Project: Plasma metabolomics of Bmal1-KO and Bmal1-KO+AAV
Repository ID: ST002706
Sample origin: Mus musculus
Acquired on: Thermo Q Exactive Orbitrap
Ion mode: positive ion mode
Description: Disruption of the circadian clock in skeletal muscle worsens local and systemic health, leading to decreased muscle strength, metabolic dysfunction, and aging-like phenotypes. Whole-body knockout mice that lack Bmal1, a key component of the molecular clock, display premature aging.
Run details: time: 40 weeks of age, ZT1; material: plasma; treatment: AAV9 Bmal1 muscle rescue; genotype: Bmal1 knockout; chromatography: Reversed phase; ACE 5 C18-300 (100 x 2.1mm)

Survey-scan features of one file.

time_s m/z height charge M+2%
95 274.139 1.4e5 - -
95 123.048 1.1e5 - -
95 158.045 1.1e5 - -
95 198.037 1.0e5 - -
95 130.050 4.1e5 1 -
95 88.076 1.2e5 - -
96 155.045 4.5e5 1 -
96 179.045 3.0e5 - -
96 171.534 3.0e5 - -
96 283.032 1.8e5 - -
96 136.062 1.7e5 - -
96 187.031 1.3e5 - -
96 256.081 1.2e5 - -
96 131.081 2.1e5 - -
96 355.124 1.4e5 - -
97 153.063 2.8e5 - -
98 212.102 1.5e5 - -
98 129.052 6.6e5 1 -
98 156.042 4.4e5 - -
98 318.129 1.7e5 1 -
98 173.092 1.7e5 - -
98 150.077 1.1e5 - -
99 186.112 1.4e5 - -
99 208.063 2.6e5 - -
100 131.034 9.3e5 1 -
100 171.026 4.7e5 1 -
101 154.097 9.3e5 1 -
101 142.086 3.6e5 1 -
101 159.008 3.2e5 - -
101 187.144 2.1e5 - -
101 256.128 2.0e5 1 -
101 164.068 1.2e5 - -
101 137.027 2.9e5 - -
101 100.040 2.0e5 - -
101 205.050 1.3e5 - -
102 229.045 5.3e5 1 5
102 113.024 3.8e5 - -
102 251.027 1.3e5 - -
102 157.047 2.4e5 - -
102 168.029 1.5e5 - -
103 143.032 1.1e5 - -
104 263.171 5.7e5 1 -
104 139.050 3.7e5 1 -
104 147.089 1.1e5 - -
104 130.966 5.1e5 - -
104 210.075 1.6e5 - -
104 138.055 2.7e5 1 -
104 124.052 1.1e5 - -
104 217.129 2.0e5 - -
105 487.177 7.3e5 1 5
105 509.159 4.8e5 1 -
105 136.037 2.2e5 - -
105 226.068 1.6e5 - -
105 186.076 1.2e5 - -
105 139.963 1.1e5 - -
105 266.074 5.6e5 - -
105 383.153 4.3e5 1 -
105 148.060 2.9e5 - -
105 197.053 2.6e5 - -
105 282.048 1.5e5 - -
105 129.066 2.5e5 - -
106 102.055 3.0e5 - -
106 198.087 2.0e5 - -
106 348.069 1.9e5 1 -
107 131.034 4.2e5 1 -
107 312.110 3.5e5 1 -
108 160.060 1.1e5 - -
108 83.022 1.8e5 - -
108 182.985 5.4e5 - -
108 158.003 3.2e5 - -
108 162.967 2.0e5 - -
108 226.082 1.2e5 - -
108 151.035 1.1e5 - -
108 184.985 3.4e5 - -
108 162.058 3.1e5 - -
108 261.071 2.3e5 1 -
109 155.031 3.3e5 - -
109 213.123 6.1e5 1 -
110 140.032 1.0e6 1 -
110 210.087 2.3e5 - -
110 176.164 1.9e5 - -
110 90.055 5.8e5 - -
110 100.040 3.0e5 - -
110 130.017 1.2e5 - -
111 86.097 7.2e5 1 -
111 151.047 5.1e5 - -
111 129.066 3.4e5 - -
111 174.123 1.2e5 - -
111 158.117 6.8e5 1 -
111 120.024 3.1e5 - -
111 258.144 3.1e5 1 -
112 215.066 1.5e5 - -
112 180.099 1.4e5 - -
112 128.019 7.8e5 - -
112 274.139 1.7e5 - -
112 148.018 1.2e5 - -
113 233.076 1.3e5 - -
113 163.965 1.1e5 - -
114 162.076 5.2e5 - -
114 172.040 1.0e6 1 5
114 161.969 2.7e5 - -
114 184.058 2.3e5 - -
114 120.066 1.9e5 - -
114 105.055 1.6e5 - -
114 86.060 1.5e5 - -
114 257.146 1.4e5 - -
114 156.042 4.5e5 - -
114 195.115 1.3e5 - -
114 200.972 1.6e5 1 -
116 148.096 3.3e5 - -
117 190.143 1.1e5 - -
117 247.057 1.7e5 - -
117 439.178 1.6e5 - -
117 153.546 1.5e5 2 -
117 109.029 1.4e5 - -
117 229.974 1.2e5 - -
117 145.049 3.5e5 1 -
118 210.075 3.6e5 1 -
118 84.045 4.1e5 - -
118 226.128 4.0e5 1 -
118 338.143 1.1e5 - -
118 155.045 4.7e5 1 -
118 259.092 3.8e5 1 -
118 163.060 1.5e5 - -
118 164.074 1.2e5 - -
118 125.986 5.4e5 - -
118 242.113 3.4e5 1 -
118 110.009 3.3e5 - -
118 122.060 1.3e5 - -
118 180.086 1.1e5 - -
119 298.077 2.7e5 1 -
119 377.129 2.1e5 1 -
119 315.079 3.1e5 - -
119 157.060 2.3e5 - -
119 267.952 2.0e5 - -
119 359.045 1.5e5 1 -
119 110.060 1.2e5 - -
119 170.032 8.3e5 - -
119 252.987 2.3e5 - -
119 270.998 2.2e5 - -
119 207.012 1.8e5 - -
119 141.040 1.3e5 - -
119 142.024 8.4e5 - -
119 157.083 2.0e5 - -
119 375.010 1.3e5 - -
119 375.039 1.1e5 - -
119 268.959 1.7e5 - -
119 390.981 1.6e5 - -
119 312.110 1.4e5 - -
119 389.973 1.2e5 - -
120 139.075 1.9e5 - -
120 200.139 5.5e5 1 -
121 90.055 7.5e5 1 -
121 290.134 3.9e5 1 -
121 225.048 3.5e5 - -
121 100.040 2.9e5 - -
121 233.076 2.2e5 1 -
122 203.066 6.7e5 1 -
123 185.055 8.2e5 1 -
123 118.123 6.1e5 - -
123 147.029 6.0e5 1 -
123 175.023 3.8e5 1 -
123 210.060 3.5e5 1 -
123 139.002 3.1e5 1 -
123 157.013 3.0e5 1 -
123 193.034 1.5e5 - -
123 114.055 5.1e5 1 -
123 145.513 1.7e5 - -
124 90.526 8.3e5 - -
124 154.047 6.6e5 1 -
125 230.149 5.7e5 1 -
125 147.076 1.6e5 - -
125 169.058 1.5e5 - -
125 190.118 2.1e5 - -
125 170.048 1.2e5 - -
125 175.003 9.2e5 1 5
125 135.011 5.0e5 1 5
125 153.021 2.0e5 - -
125 247.128 1.3e5 - -
125 175.107 1.3e5 - -
126 231.060 6.9e5 1 -
126 132.065 5.3e5 1 -
126 253.042 1.8e5 1 -
126 143.997 2.3e5 - -
126 213.050 1.7e5 - -
127 139.982 2.4e5 - -
127 153.063 1.2e5 - -
127 186.956 2.6e5 - -
127 102.970 1.5e5 - -
127 105.003 1.5e5 - -
127 97.008 1.4e5 - -
127 121.040 1.2e5 - -
127 76.040 1.1e5 - -
127 84.960 2.2e5 - -
129 178.016 4.8e5 1 5
129 189.086 2.6e5 1 -
129 189.123 1.9e5 - -
129 308.103 1.3e5 1 -
129 320.144 1.2e5 - -
129 231.097 4.3e5 1 -
129 125.002 1.4e5 - -
129 257.146 1.1e5 - -
130 247.139 1.3e5 - -
130 155.081 6.8e5 1 -
130 128.071 1.9e5 - -
130 125.021 6.2e5 - -
130 171.992 1.2e5 - -
131 103.039 4.9e5 - -
131 109.521 1.5e5 - -
131 197.984 1.4e5 - -
132 88.024 7.9e5 - -
132 99.531 4.9e5 - -
132 148.977 5.3e5 - -
132 176.972 3.2e5 - -
132 83.022 1.8e5 - -
132 286.139 2.1e5 1 -
132 166.086 1.7e5 - -
133 196.060 1.4e5 - -
133 210.087 1.4e5 - -
133 173.531 1.3e5 - -
134 253.042 4.7e5 1 -
135 167.074 3.1e5 1 -
135 189.055 2.9e5 1 -
136 191.040 2.5e5 - -
136 221.982 3.6e5 - -
136 193.028 2.7e5 - -
136 226.082 6.2e5 1 -
136 244.997 1.9e5 1 -
136 239.054 1.2e5 - -
136 122.036 1.1e5 - -
136 221.023 1.1e5 - -
137 161.012 1.2e5 - -
137 365.142 1.9e5 1 -
137 165.033 1.2e5 - -
137 247.048 4.2e5 1 -
137 217.987 2.5e5 - -
137 248.063 2.1e5 - -
137 249.081 2.0e5 - -
137 143.001 1.9e5 - -
137 293.053 1.7e5 - -
137 265.059 1.6e5 - -
137 142.038 1.4e5 - -
137 264.037 1.3e5 - -
137 263.020 9.3e5 1 15
137 204.979 8.4e5 1 18
137 351.095 7.0e5 1 -
137 366.060 6.6e5 - -
137 335.118 5.7e5 1 -
137 367.067 4.0e5 1 52
137 337.105 3.9e5 1 -
137 275.047 3.1e5 1 -
137 99.021 2.6e5 - -
137 218.995 2.6e5 - -
137 110.528 2.3e5 - -
137 125.045 2.1e5 - -
137 257.146 1.9e5 - -
137 253.065 1.9e5 - -
137 357.065 1.7e5 1 -
137 164.992 1.2e5 - -
138 133.535 3.1e5 - -
138 167.046 2.5e5 2 -
138 122.081 1.3e5 - -
138 260.017 1.2e5 - -
138 124.028 7.0e5 - -
138 277.076 1.6e5 1 -
138 243.083 1.4e5 - -
138 134.027 1.7e5 - -
138 186.112 1.2e5 - -
138 101.523 1.0e5 - -
138 314.123 3.4e5 1 -
138 144.541 1.0e5 - -
139 182.030 1.5e5 - -
139 113.031 1.4e5 - -
139 203.971 3.5e5 - -
139 173.029 3.4e5 1 -
139 189.006 2.7e5 - -
140 219.134 2.9e5 - -
140 176.065 7.3e5 - -
140 329.141 1.2e5 - -
140 357.139 3.0e5 - -
140 432.236 1.1e5 - -
141 73.065 2.3e5 - -
141 113.096 1.2e5 - -
141 75.032 1.1e5 - -
141 155.087 5.2e5 - -
141 87.094 2.8e5 - -
141 99.044 2.6e5 - -
141 285.178 2.0e5 - -
141 170.058 1.8e5 - -
141 70.013 2.3e5 - -
141 216.054 1.4e5 - -
141 230.149 4.4e5 - -
141 91.055 2.9e5 - -
141 368.160 1.4e5 - -
141 81.521 1.2e5 - -
142 477.170 7.8e5 1 -
142 228.097 4.2e5 - -
142 130.050 2.1e5 - -
142 240.095 1.8e5 - -
142 72.081 1.1e5 - -
142 263.195 1.9e5 - -
142 144.956 1.5e5 - -
142 85.065 1.2e5 - -
142 367.157 7.1e5 - -
142 266.053 7.0e5 - -
142 135.945 2.1e5 - -
142 212.052 1.7e5 - -
143 332.144 1.2e5 - -
143 190.070 4.5e5 - -
143 201.086 2.0e5 - -
143 218.112 2.0e5 - -
143 185.983 1.2e5 - -
144 116.071 6.7e5 1 -
144 190.118 4.1e5 - -
144 138.053 1.3e5 - -
144 171.063 1.1e5 - -
145 132.066 8.2e5 - -
145 90.055 4.9e5 - -
145 176.029 1.3e5 - -
145 88.023 3.4e5 - -
145 114.055 2.2e5 - -
145 230.124 1.2e5 - -
145 149.018 3.4e5 - -
145 262.013 1.2e5 - -
145 189.007 2.8e5 - -
146 105.049 9.8e5 1 -
146 104.042 3.9e5 - -
146 113.031 2.8e5 - -
146 145.041 2.2e5 - -
146 153.049 1.3e5 - -
146 135.536 1.1e5 - -
146 221.092 1.2e5 - -
146 155.003 1.1e5 - -
146 224.110 1.1e5 - -
147 160.038 1.8e5 2 -
147 131.018 1.7e5 - -
147 167.028 1.3e5 - -
147 279.029 1.8e5 - -
148 275.007 5.8e5 1 -
148 138.007 3.3e5 - -
148 120.021 1.4e5 - -
148 162.997 5.5e5 - -
148 73.029 4.4e5 - -
148 213.979 2.5e5 - -
148 407.998 2.0e5 1 -
148 156.980 1.3e5 - -
148 187.008 1.2e5 - -
148 147.012 7.1e5 - -
148 117.518 5.4e5 - -
148 290.979 2.7e5 1 23
148 174.991 2.3e5 - -
148 259.029 2.1e5 - -
148 307.982 1.9e5 1 -
148 393.033 1.8e5 - -
148 207.966 1.8e5 - -
148 273.107 1.7e5 1 -
148 179.013 1.3e5 - -
148 223.020 1.2e5 - -
148 281.024 1.1e5 - -
148 108.513 3.0e5 - -
148 235.961 2.2e5 - -
148 207.008 2.0e5 - -
148 218.958 1.8e5 - -
148 129.026 1.3e5 - -
148 217.950 1.1e5 - -
149 205.045 1.4e5 - -
149 245.050 1.4e5 - -
149 277.000 2.3e5 1 22
149 394.018 1.4e5 - -
150 140.023 5.6e5 - -
150 261.028 3.4e5 - -
150 183.041 1.6e5 2 -
150 88.048 1.3e5 - -
150 380.039 1.1e5 - -
151 105.055 1.0e6 1 -
151 183.051 1.4e5 - -
151 247.048 1.9e5 - -
151 83.022 1.5e5 - -
151 207.017 1.1e5 - -
151 176.051 4.0e5 2 -
151 124.028 1.3e5 - -
151 101.523 1.1e5 - -
151 133.033 9.4e5 - -
151 149.018 6.8e5 1 -
151 204.979 5.6e5 1 14
151 110.528 4.8e5 - -
151 262.013 3.6e5 - -
151 233.059 2.7e5 - -
151 263.021 2.2e5 - -
151 122.036 2.2e5 - -
151 203.971 2.2e5 - -
151 244.997 1.4e5 - -
152 288.155 3.6e5 1 -
152 221.982 2.7e5 - -
152 193.028 2.4e5 - -
152 173.029 2.2e5 1 14
152 191.040 2.1e5 1 15
152 144.102 1.0e5 - -
153 86.061 1.3e5 - -
153 171.062 1.2e5 - -
